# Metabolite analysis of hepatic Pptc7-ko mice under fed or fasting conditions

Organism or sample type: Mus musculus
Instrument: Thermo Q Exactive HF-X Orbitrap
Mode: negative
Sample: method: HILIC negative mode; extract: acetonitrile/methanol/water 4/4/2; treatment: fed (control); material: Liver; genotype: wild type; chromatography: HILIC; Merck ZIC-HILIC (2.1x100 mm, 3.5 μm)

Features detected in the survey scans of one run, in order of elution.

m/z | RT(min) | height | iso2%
146.9075 | 8.25 | 3.4e6 | -
313.9307 | 8.25 | 1.7e6 | -
147.9455 | 8.25 | 1.1e6 | -
149.9438 | 8.25 | 5.1e5 | -
165.9419 | 8.26 | 7.7e5 | -
82.9599 | 8.26 | 6.5e5 | -
195.9526 | 8.26 | 6.1e5 | -
140.9852 | 8.28 | 8.2e5 | -
117.0182 | 8.28 | 7.0e5 | -
127.0003 | 8.30 | 2.8e6 | -
79.9563 | 8.30 | 2.2e6 | -
124.0064 | 8.30 | 2.2e6 | -
119.9460 | 8.32 | 1.2e6 | -
140.9072 | 8.34 | 2.2e6 | -
141.1232 | 8.34 | 1.5e6 | -
146.8492 | 8.34 | 1.2e6 | -
98.9480 | 8.34 | 1.0e6 | -
147.0791 | 8.34 | 8.1e5 | -
89.0771 | 8.34 | 5.1e5 | -
130.1813 | 8.35 | 1.2e6 | -
141.1267 | 8.35 | 7.0e5 | -
130.0589 | 8.35 | 5.7e5 | -
99.0077 | 8.37 | 1.4e6 | -
374.2446 | 8.37 | 5.3e5 | -
288.0764 | 8.37 | 1.7e6 | -
226.0747 | 8.37 | 1.4e6 | -
215.0643 | 8.37 | 1.0e6 | -
272.0989 | 8.37 | 1.0e6 | 13
283.1637 | 8.37 | 1.0e6 | -
187.0968 | 8.37 | 7.4e5 | -
210.9310 | 8.37 | 6.5e5 | -
130.9562 | 8.37 | 5.2e5 | -
188.0453 | 8.38 | 7.0e5 | -
171.0655 | 8.38 | 6.8e5 | -
294.0934 | 8.38 | 5.9e5 | -
131.0838 | 8.38 | 5.1e5 | -
141.0458 | 8.41 | 6.2e5 | -
124.0006 | 8.42 | 1.3e6 | -
148.9056 | 8.43 | 1.2e6 | -
292.1764 | 8.50 | 1.2e6 | -
